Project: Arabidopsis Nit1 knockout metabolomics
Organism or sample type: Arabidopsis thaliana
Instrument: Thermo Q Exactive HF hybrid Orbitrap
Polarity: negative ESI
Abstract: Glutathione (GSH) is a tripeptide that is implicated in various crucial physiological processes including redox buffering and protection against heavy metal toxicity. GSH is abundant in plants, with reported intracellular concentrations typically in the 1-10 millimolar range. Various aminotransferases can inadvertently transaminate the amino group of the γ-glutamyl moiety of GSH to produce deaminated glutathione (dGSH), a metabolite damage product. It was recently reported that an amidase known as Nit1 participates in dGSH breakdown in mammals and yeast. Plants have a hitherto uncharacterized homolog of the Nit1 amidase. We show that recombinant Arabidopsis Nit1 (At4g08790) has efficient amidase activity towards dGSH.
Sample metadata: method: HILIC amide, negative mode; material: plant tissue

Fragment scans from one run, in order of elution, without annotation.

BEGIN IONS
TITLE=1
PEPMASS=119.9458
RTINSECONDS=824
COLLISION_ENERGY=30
61.987 100
109.143 7
64.210 6
END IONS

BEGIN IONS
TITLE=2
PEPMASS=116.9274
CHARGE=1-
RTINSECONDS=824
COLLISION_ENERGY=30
116.927 100
99.924 16
73.028 3
111.106 2
END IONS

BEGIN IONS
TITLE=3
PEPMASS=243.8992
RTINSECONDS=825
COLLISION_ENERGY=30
61.987 100
197.906 44
243.899 40
151.912 2
END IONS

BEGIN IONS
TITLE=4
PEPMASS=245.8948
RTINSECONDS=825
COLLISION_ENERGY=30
61.987 100
245.895 34
199.901 31
214.863 3
63.991 2
214.887 1
END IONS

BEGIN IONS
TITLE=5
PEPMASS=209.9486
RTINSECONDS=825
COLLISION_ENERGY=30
61.987 100
209.949 73
END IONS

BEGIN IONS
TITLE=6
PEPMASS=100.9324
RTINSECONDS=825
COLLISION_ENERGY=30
100.932 100
73.029 31
59.013 29
53.931 8
92.887 7
END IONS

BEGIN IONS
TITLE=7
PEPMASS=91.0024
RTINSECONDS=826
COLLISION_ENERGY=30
55.888 100
END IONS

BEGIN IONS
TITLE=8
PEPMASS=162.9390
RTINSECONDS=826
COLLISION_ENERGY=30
61.987 100
116.920 3
END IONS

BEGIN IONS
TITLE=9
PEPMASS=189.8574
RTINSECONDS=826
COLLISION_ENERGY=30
143.864 100
161.875 52
189.858 20
61.987 19
95.099 2
141.868 2
76.021 2
92.915 2
END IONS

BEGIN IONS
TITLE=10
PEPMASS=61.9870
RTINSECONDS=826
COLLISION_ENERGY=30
61.987 100
END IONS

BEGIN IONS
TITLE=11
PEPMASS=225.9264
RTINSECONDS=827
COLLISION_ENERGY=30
61.987 100
225.926 63
82.866 1
166.286 1
96.456 1
67.302 1
END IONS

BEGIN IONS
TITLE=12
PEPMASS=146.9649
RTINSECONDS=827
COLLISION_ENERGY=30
61.987 100
END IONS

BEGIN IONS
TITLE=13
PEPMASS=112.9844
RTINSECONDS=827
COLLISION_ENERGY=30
68.994 100
107.275 63
END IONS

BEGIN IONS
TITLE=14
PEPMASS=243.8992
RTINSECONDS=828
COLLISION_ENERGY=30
61.987 100
197.906 44
243.899 44
151.913 2
END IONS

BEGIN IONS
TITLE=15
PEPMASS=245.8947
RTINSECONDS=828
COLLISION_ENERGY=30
61.987 100
245.895 43
199.901 40
214.871 6
53.025 1
153.909 1
END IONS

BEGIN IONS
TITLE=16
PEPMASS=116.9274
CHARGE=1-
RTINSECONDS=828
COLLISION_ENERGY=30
116.927 100
99.924 16
73.028 5
88.056 2
END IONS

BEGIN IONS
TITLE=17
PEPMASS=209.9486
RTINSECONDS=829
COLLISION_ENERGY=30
61.987 100
209.949 80
END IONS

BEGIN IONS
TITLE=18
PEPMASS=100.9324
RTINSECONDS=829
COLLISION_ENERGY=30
100.932 100
73.028 41
59.013 16
71.012 10
END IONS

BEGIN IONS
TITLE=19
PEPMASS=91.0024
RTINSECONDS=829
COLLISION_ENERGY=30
55.889 100
70.417 94
55.735 85
72.160 82
55.066 74
END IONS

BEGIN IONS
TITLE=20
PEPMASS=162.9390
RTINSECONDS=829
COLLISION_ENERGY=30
61.987 100
116.920 3
END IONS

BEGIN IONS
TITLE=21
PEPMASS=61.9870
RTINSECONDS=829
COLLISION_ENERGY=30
61.987 100
END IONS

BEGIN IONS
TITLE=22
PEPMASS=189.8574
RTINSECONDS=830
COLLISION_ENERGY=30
143.864 100
161.875 41
61.987 17
189.857 13
172.918 2
120.872 1
END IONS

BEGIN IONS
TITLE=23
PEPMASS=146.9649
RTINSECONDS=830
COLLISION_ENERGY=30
61.987 100
146.965 1
END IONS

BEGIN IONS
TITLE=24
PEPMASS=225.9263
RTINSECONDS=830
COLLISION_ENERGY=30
61.987 100
225.926 54
51.649 1
64.860 1
126.610 1
87.899 1
120.343 1
END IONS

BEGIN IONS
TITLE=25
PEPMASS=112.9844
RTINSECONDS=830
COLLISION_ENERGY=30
65.293 100
68.679 84
50.745 82
74.881 77
END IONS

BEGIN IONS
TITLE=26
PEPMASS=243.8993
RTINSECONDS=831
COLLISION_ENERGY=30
61.987 100
243.899 43
197.906 40
151.913 2
END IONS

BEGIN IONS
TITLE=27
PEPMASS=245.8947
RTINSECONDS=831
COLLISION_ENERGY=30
61.987 100
245.895 43
199.901 40
63.991 1
184.059 1
END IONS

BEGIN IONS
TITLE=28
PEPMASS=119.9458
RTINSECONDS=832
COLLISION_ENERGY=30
61.987 100
78.458 6
74.628 6
77.223 6
69.327 6
63.454 5
END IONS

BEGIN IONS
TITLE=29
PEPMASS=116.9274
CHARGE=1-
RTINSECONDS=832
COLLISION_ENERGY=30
116.927 100
99.925 16
73.028 4
END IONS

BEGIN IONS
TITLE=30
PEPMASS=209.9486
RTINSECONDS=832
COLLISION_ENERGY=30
61.987 100
209.949 79
END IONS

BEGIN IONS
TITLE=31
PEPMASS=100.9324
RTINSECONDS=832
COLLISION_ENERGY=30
100.932 100
73.028 15
59.012 13
END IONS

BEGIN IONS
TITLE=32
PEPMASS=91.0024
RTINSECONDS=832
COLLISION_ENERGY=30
79.315 100
89.157 99
73.281 89
61.409 87
END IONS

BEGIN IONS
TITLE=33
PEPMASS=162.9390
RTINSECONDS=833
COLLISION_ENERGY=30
61.987 100
116.920 3
END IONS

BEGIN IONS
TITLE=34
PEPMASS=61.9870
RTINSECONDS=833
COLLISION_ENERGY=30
61.987 100
END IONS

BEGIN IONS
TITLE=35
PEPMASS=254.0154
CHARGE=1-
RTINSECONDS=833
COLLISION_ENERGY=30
61.987 100
217.851 5
180.304 4
81.078 3
240.708 3
112.605 3
62.558 3
144.733 3
220.716 3
79.586 3
END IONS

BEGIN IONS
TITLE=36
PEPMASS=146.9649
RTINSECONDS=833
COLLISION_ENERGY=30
61.987 100
END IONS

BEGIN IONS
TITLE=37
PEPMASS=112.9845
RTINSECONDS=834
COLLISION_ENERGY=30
68.849 100
97.126 97
68.994 92
END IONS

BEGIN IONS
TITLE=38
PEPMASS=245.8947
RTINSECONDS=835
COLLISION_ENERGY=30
61.987 100
245.895 39
199.901 38
153.908 1
187.100 1
159.921 1
END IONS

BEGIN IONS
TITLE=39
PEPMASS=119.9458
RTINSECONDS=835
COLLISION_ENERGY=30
61.987 100
117.398 6
80.292 5
87.023 5
82.417 5
67.542 5
END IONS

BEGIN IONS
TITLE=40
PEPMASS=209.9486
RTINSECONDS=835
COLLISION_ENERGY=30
61.987 100
209.949 75
END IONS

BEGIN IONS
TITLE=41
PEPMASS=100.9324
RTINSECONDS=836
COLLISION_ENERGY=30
100.932 100
73.028 16
59.013 12
END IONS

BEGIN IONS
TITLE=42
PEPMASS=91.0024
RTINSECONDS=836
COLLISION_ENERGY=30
57.994 100
52.282 94
58.735 89
END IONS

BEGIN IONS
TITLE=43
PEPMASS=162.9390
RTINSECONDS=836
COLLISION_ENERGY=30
61.987 100
116.920 3
END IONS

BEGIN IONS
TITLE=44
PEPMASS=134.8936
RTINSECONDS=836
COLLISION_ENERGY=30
134.894 100
129.983 3
89.466 3
127.814 3
57.668 3
END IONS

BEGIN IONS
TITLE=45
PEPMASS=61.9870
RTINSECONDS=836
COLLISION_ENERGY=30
61.987 100
END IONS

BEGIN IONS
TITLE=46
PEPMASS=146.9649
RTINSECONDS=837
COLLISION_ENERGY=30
61.987 100
END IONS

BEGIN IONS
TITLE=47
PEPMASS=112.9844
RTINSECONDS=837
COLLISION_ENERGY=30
104.863 100
100.226 89
99.000 81
50.608 73
END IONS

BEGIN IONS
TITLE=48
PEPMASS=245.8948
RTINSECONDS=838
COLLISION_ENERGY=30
61.987 100
199.901 40
245.895 37
180.782 2
56.045 1
END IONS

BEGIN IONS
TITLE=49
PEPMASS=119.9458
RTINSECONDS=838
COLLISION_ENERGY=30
61.987 100
77.986 6
50.016 6
78.928 5
END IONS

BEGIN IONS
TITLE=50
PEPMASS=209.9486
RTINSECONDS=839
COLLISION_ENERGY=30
61.987 100
209.949 63
89.042 1
END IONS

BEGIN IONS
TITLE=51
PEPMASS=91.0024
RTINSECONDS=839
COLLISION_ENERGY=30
68.860 100
52.736 83
END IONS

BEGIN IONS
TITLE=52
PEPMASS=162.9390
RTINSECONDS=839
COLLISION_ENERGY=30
61.987 100
116.920 3
END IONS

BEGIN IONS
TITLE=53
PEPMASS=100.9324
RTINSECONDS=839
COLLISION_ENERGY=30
100.932 100
73.028 22
59.012 8
END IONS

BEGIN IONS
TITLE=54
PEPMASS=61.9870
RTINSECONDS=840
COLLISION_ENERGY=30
61.987 100
END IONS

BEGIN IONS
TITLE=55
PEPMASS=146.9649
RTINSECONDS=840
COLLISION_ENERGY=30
61.987 100
END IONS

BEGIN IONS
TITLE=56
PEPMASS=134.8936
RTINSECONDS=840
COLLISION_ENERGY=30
134.894 100
106.859 2
130.579 2
END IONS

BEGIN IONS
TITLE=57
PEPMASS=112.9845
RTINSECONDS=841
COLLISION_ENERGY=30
68.994 100
97.092 59
64.089 56
62.966 56
END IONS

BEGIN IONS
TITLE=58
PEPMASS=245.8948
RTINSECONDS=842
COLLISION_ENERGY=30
61.987 100
245.895 44
199.901 36
153.909 2
155.072 2
239.879 1
57.031 1
END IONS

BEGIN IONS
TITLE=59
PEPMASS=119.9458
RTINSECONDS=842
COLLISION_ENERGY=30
61.987 100
75.297 6
59.554 5
80.614 5
72.233 5
END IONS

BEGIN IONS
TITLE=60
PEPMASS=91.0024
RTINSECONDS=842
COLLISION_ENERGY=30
64.947 100
56.510 97
66.294 92
END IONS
